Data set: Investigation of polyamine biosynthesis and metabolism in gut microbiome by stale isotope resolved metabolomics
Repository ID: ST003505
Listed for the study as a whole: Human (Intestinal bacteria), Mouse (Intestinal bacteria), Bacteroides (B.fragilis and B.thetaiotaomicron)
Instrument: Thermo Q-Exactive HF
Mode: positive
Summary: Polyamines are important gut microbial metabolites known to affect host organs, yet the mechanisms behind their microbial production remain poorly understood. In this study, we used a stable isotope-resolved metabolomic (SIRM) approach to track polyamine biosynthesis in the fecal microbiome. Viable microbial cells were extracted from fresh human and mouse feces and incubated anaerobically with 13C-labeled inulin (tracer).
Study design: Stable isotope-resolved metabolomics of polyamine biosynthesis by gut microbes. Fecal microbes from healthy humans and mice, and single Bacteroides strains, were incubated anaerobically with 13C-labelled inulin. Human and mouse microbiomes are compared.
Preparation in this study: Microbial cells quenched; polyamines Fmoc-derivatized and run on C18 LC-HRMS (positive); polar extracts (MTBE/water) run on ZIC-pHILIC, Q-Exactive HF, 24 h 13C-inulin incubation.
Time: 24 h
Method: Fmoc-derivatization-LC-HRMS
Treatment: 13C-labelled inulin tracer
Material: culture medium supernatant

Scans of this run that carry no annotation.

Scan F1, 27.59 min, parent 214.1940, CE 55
mz 167.9775 abund 67.7
mz 187.3390 abund 100.0

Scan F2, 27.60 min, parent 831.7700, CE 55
mz 68.9594 abund 87.5
mz 303.0050 abund 100.0
mz 328.7285 abund 86.9
mz 392.0358 abund 90.4
mz 555.1539 abund 98.1

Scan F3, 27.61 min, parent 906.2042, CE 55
mz 94.2959 abund 76.9
mz 110.3804 abund 74.4
mz 117.8278 abund 66.7
mz 180.6282 abund 92.3
mz 191.6808 abund 81.9
mz 230.4546 abund 75.9
mz 812.1680 abund 100.0

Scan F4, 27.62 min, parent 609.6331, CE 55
mz 66.0672 abund 84.1
mz 100.2037 abund 92.1
mz 104.8086 abund 87.9
mz 111.9193 abund 97.9
mz 593.3045 abund 100.0

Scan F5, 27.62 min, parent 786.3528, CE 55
mz 68.0947 abund 63.3
mz 71.0729 abund 61.6
mz 89.9253 abund 75.8
mz 105.9987 abund 84.7
mz 256.9225 abund 78.6
mz 288.2322 abund 81.1
mz 463.7897 abund 100.0
mz 464.0423 abund 89.6
mz 638.6082 abund 84.9
mz 670.1271 abund 92.6

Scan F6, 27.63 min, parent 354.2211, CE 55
mz 59.3690 abund 88.5
mz 125.0060 abund 91.9
mz 146.4581 abund 91.3
mz 150.3830 abund 87.6
mz 153.0500 abund 100.0
mz 322.9668 abund 90.7

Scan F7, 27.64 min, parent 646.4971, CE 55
mz 66.1882 abund 84.6
mz 97.5155 abund 100.0
mz 126.3574 abund 86.0
mz 137.5530 abund 84.7
mz 144.6390 abund 91.3
mz 164.7840 abund 91.1
mz 170.7221 abund 96.7
mz 330.5380 abund 98.3
mz 360.8569 abund 92.6
mz 376.6294 abund 95.3

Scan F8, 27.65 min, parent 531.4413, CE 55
mz 63.6391 abund 73.8
mz 79.6504 abund 73.6
mz 80.8301 abund 100.0
mz 102.7953 abund 73.7
mz 117.5667 abund 88.6
mz 134.1917 abund 76.3
mz 171.4311 abund 85.8
mz 248.8670 abund 83.3
mz 283.5178 abund 83.4
mz 441.4119 abund 77.2

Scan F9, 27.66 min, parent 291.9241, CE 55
mz 54.5663 abund 61.4
mz 67.5033 abund 70.9
mz 72.5341 abund 78.9
mz 72.7691 abund 68.0
mz 93.6795 abund 78.9
mz 104.1482 abund 70.9
mz 147.1308 abund 71.4
mz 204.5631 abund 100.0
mz 223.4312 abund 77.2

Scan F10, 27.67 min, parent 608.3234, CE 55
mz 57.8586 abund 66.4
mz 75.7672 abund 66.4
mz 76.8179 abund 67.9
mz 79.6269 abund 65.1
mz 91.5400 abund 73.4
mz 133.6377 abund 70.8
mz 168.1322 abund 80.4
mz 174.4736 abund 100.0
mz 392.3685 abund 87.8
mz 398.3191 abund 84.4

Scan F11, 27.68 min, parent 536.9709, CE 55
mz 80.1076 abund 59.7
mz 140.9707 abund 100.0
mz 160.0429 abund 62.8
mz 230.2293 abund 71.0
mz 329.6797 abund 70.9
mz 376.7015 abund 79.0
mz 379.2668 abund 73.4
mz 472.4469 abund 82.4
mz 475.8688 abund 81.3
mz 525.4908 abund 86.0

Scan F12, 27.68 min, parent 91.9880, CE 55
mz 55.2305 abund 77.0
mz 56.4778 abund 86.6
mz 69.9259 abund 79.2
mz 72.1405 abund 100.0
mz 76.1767 abund 78.6

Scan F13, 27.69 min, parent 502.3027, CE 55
mz 54.3439 abund 82.0
mz 62.5483 abund 79.0
mz 65.1282 abund 83.2
mz 246.2387 abund 100.0

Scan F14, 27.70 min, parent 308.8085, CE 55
mz 52.0355 abund 93.3
mz 81.3645 abund 100.0
mz 85.5455 abund 85.5
mz 86.2570 abund 92.9
mz 98.3843 abund 90.3
mz 106.6889 abund 99.2
mz 131.4892 abund 87.8
mz 274.7681 abund 95.9

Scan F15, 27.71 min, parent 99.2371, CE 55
mz 52.6251 abund 70.8
mz 62.0537 abund 77.2
mz 79.8972 abund 77.5
mz 81.1894 abund 100.0
mz 84.4071 abund 91.6
mz 97.5561 abund 99.6

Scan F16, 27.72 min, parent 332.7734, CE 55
mz 54.7995 abund 82.6
mz 71.4431 abund 81.9
mz 72.5592 abund 88.6
mz 82.8064 abund 75.8
mz 87.3595 abund 98.2
mz 97.7442 abund 78.8
mz 124.2186 abund 79.6
mz 170.0747 abund 100.0
mz 181.6101 abund 88.4
mz 210.6171 abund 80.6

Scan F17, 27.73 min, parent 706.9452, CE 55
mz 52.7807 abund 53.3
mz 132.3619 abund 68.5
mz 177.4008 abund 69.5
mz 299.0754 abund 78.0
mz 420.9850 abund 71.4
mz 677.2729 abund 100.0

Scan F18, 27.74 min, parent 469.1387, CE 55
mz 52.6949 abund 83.9
mz 55.8478 abund 78.5
mz 58.1781 abund 96.2
mz 62.4332 abund 79.9
mz 126.0265 abund 77.5
mz 252.6135 abund 100.0
mz 403.6249 abund 81.9

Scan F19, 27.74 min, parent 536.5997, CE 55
mz 62.7957 abund 75.8
mz 64.7446 abund 84.1
mz 84.8193 abund 76.4
mz 96.3272 abund 84.7
mz 132.0139 abund 87.1
mz 144.5855 abund 83.1
mz 156.5027 abund 85.2
mz 429.4295 abund 100.0

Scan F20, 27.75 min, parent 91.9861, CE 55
mz 50.5215 abund 91.7
mz 74.0129 abund 100.0

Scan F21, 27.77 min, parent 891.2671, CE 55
mz 239.0436 abund 88.6
mz 386.8887 abund 84.3
mz 387.6825 abund 84.7
mz 434.8115 abund 100.0
mz 546.3773 abund 79.2
mz 668.2849 abund 99.5
mz 752.5363 abund 97.6

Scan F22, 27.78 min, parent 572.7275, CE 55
mz 149.8590 abund 93.6
mz 227.8225 abund 85.4
mz 236.9043 abund 82.6
mz 236.9983 abund 93.0
mz 259.0832 abund 99.3
mz 306.0933 abund 100.0
mz 366.0561 abund 83.7

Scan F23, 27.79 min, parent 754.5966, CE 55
mz 78.9510 abund 80.7
mz 167.0276 abund 75.0
mz 478.9386 abund 100.0
mz 574.5846 abund 89.4

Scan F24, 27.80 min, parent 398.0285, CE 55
mz 53.7389 abund 84.2
mz 77.2783 abund 95.5
mz 78.4154 abund 92.9
mz 140.3699 abund 88.5
mz 338.2297 abund 94.2
mz 350.0801 abund 100.0

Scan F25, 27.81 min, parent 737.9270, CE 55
mz 53.9939 abund 70.2
mz 67.9493 abund 75.3
mz 155.8134 abund 83.9
mz 187.8941 abund 82.6
mz 432.2667 abund 100.0

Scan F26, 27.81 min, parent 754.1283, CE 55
mz 128.9631 abund 86.9
mz 131.8806 abund 85.6
mz 198.9068 abund 83.0
mz 244.2458 abund 100.0

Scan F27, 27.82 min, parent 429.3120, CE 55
mz 92.0958 abund 78.8
mz 209.2257 abund 98.7
mz 249.2426 abund 89.3
mz 322.3161 abund 100.0
mz 389.1712 abund 88.2

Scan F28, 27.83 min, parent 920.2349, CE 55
mz 70.0035 abund 92.6
mz 81.0965 abund 99.0
mz 87.9469 abund 100.0
mz 173.8057 abund 95.9

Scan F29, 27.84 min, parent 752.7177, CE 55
mz 109.9373 abund 85.2
mz 326.3912 abund 84.8
mz 345.9176 abund 91.2
mz 387.3353 abund 100.0
mz 509.1599 abund 100.0
mz 609.0876 abund 91.2

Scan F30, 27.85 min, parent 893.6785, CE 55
mz 89.0769 abund 83.7
mz 93.1057 abund 100.0
mz 217.7596 abund 92.5
mz 352.0082 abund 84.4
mz 506.9715 abund 88.9

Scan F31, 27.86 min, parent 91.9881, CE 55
mz 50.8901 abund 88.7
mz 52.1211 abund 82.2
mz 56.4656 abund 93.4
mz 81.1363 abund 100.0

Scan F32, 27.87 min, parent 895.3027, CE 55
mz 84.5689 abund 87.1
mz 88.8879 abund 82.0
mz 100.7636 abund 77.3
mz 113.3448 abund 77.9
mz 163.4694 abund 67.1
mz 191.4363 abund 81.3
mz 710.2682 abund 100.0

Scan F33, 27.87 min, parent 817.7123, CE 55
mz 72.9663 abund 79.7
mz 74.9797 abund 78.5
mz 399.0475 abund 86.0
mz 555.0262 abund 100.0
mz 620.4385 abund 88.4

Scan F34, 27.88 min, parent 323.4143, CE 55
mz 56.7221 abund 96.0
mz 66.6601 abund 79.7
mz 66.9330 abund 87.4
mz 75.2576 abund 95.3
mz 85.1988 abund 97.0
mz 155.6140 abund 100.0
mz 216.6623 abund 96.9
mz 249.1683 abund 95.4

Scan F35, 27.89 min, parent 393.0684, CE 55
mz 67.0308 abund 68.3
mz 70.9247 abund 73.2
mz 193.8020 abund 91.8
mz 229.2505 abund 100.0
mz 248.9636 abund 89.6
mz 249.1329 abund 84.9
mz 299.8038 abund 84.1
mz 340.2682 abund 90.1

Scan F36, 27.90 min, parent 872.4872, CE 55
mz 61.6518 abund 88.7
mz 75.4131 abund 90.7
mz 95.3430 abund 95.0
mz 118.2628 abund 100.0

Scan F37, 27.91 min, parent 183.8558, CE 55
mz 53.0180 abund 81.6
mz 59.9580 abund 73.7
mz 79.0926 abund 100.0
mz 107.9943 abund 96.1

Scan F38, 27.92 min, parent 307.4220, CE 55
mz 51.7568 abund 76.7
mz 53.7833 abund 65.2
mz 64.9978 abund 69.1
mz 272.8233 abund 100.0

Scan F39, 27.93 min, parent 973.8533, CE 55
mz 149.9874 abund 100.0
mz 195.7811 abund 97.7
mz 354.6702 abund 90.6
mz 436.0884 abund 98.4

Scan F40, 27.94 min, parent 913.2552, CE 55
mz 67.5602 abund 77.5
mz 82.1395 abund 84.1
mz 91.9863 abund 75.9
mz 99.7184 abund 79.7
mz 233.3680 abund 90.0
mz 296.4100 abund 90.3
mz 535.1533 abund 100.0
mz 584.1587 abund 90.3

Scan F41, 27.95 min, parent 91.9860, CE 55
mz 53.8920 abund 82.2
mz 66.5782 abund 100.0
mz 74.1370 abund 86.7
mz 75.1808 abund 95.3
mz 77.3105 abund 85.4

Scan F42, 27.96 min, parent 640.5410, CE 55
mz 97.8946 abund 80.9
mz 185.0339 abund 81.4
mz 365.0116 abund 100.0
mz 365.0634 abund 87.3
mz 440.8324 abund 81.8
mz 513.3546 abund 87.9
mz 599.9655 abund 87.5
mz 601.8823 abund 91.3

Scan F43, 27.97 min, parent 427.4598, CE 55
mz 63.7321 abund 74.2
mz 85.4203 abund 100.0
mz 112.4758 abund 89.9
mz 142.6226 abund 90.1
mz 329.6639 abund 87.6
mz 357.1228 abund 95.0
mz 377.6669 abund 95.9

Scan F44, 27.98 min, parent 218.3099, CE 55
mz 64.0027 abund 82.9
mz 70.1712 abund 91.7
mz 74.1395 abund 86.7
mz 78.1450 abund 73.6
mz 92.6898 abund 100.0
mz 105.5084 abund 98.4
mz 120.2125 abund 94.8
mz 153.7502 abund 98.7
mz 170.5107 abund 95.4
mz 176.4743 abund 93.9

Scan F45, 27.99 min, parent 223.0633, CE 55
mz 56.2711 abund 82.4
mz 69.6039 abund 77.8
mz 100.9955 abund 100.0
mz 106.4684 abund 75.3
mz 116.2054 abund 87.8

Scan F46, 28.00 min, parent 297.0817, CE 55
mz 55.5853 abund 79.5
mz 57.9493 abund 84.8
mz 73.4634 abund 95.9
mz 103.0044 abund 93.6
mz 107.7341 abund 94.6
mz 109.2057 abund 100.0
mz 146.8011 abund 91.9
mz 265.2269 abund 96.2

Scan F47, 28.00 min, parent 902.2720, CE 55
mz 145.0641 abund 82.1
mz 161.9813 abund 86.0
mz 383.9090 abund 90.9
mz 542.4355 abund 97.2
mz 704.8228 abund 100.0
mz 766.4437 abund 94.8

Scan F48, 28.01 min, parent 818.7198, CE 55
mz 69.9496 abund 69.5
mz 90.0007 abund 77.1
mz 234.8376 abund 100.0
mz 240.1294 abund 80.7
mz 352.1019 abund 86.7
mz 794.2711 abund 97.2

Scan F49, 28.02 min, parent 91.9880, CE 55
mz 54.4243 abund 90.0
mz 62.9935 abund 100.0
mz 73.2173 abund 84.3
mz 76.1501 abund 89.0
mz 76.7381 abund 87.6

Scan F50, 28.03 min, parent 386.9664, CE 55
mz 54.9816 abund 71.4
mz 78.0350 abund 77.0
mz 152.1741 abund 85.6
mz 233.0010 abund 92.9
mz 293.3231 abund 100.0

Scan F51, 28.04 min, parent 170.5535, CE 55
mz 55.0407 abund 83.6
mz 55.9504 abund 67.2
mz 57.1369 abund 100.0
mz 57.8303 abund 70.8
mz 58.1874 abund 71.5
mz 78.5415 abund 74.5
mz 82.1789 abund 74.0
mz 87.4702 abund 72.0
mz 94.9573 abund 81.2
mz 164.7594 abund 81.7

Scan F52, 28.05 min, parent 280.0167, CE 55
mz 65.8608 abund 77.1
mz 132.3064 abund 100.0

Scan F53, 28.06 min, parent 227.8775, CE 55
mz 91.2793 abund 85.6
mz 124.9026 abund 100.0
mz 205.7209 abund 95.2

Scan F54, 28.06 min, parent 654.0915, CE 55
mz 53.8525 abund 76.1
mz 54.1499 abund 71.6
mz 58.3046 abund 78.0
mz 71.5713 abund 92.2
mz 75.5152 abund 82.9
mz 165.7588 abund 88.7
mz 166.2403 abund 89.8
mz 205.6591 abund 87.6
mz 523.4468 abund 100.0
mz 575.1702 abund 98.3

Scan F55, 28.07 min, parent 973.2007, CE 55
mz 68.0703 abund 69.2
mz 260.7071 abund 90.0
mz 324.2032 abund 79.2
mz 329.7440 abund 83.1
mz 408.1851 abund 74.5
mz 625.6641 abund 84.0
mz 628.0840 abund 82.3
mz 737.2512 abund 100.0
mz 739.9769 abund 83.8
mz 921.2196 abund 84.8

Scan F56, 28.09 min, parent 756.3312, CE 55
mz 244.1108 abund 100.0
mz 288.9932 abund 75.7
mz 315.2859 abund 88.9
mz 403.0498 abund 84.5
mz 584.2233 abund 90.8
mz 630.6012 abund 76.3
mz 661.7543 abund 96.9

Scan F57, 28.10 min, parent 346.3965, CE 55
mz 67.0188 abund 60.4
mz 69.0797 abund 65.8
mz 89.9941 abund 76.2
mz 97.1020 abund 65.7
mz 123.1657 abund 70.6
mz 185.1089 abund 100.0
mz 201.1179 abund 73.2
mz 284.8112 abund 75.5

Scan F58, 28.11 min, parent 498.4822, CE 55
mz 67.0281 abund 72.5
mz 72.9794 abund 100.0
mz 107.8861 abund 94.1
mz 436.2092 abund 99.9
mz 442.8591 abund 95.9

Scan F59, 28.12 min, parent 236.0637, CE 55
mz 59.3406 abund 81.6
mz 69.0422 abund 73.9
mz 103.6971 abund 77.6
mz 109.7253 abund 86.8
mz 111.6546 abund 80.6
mz 134.6456 abund 78.2
mz 150.2734 abund 94.3
mz 162.4917 abund 100.0
mz 166.7482 abund 96.3
mz 184.8724 abund 76.0

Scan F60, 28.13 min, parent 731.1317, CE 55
mz 57.1487 abund 57.1
mz 66.5654 abund 72.7
mz 78.7959 abund 78.6
mz 84.7098 abund 81.7
mz 226.7444 abund 81.6
mz 326.4799 abund 79.8
mz 450.4668 abund 100.0
mz 696.6904 abund 84.2
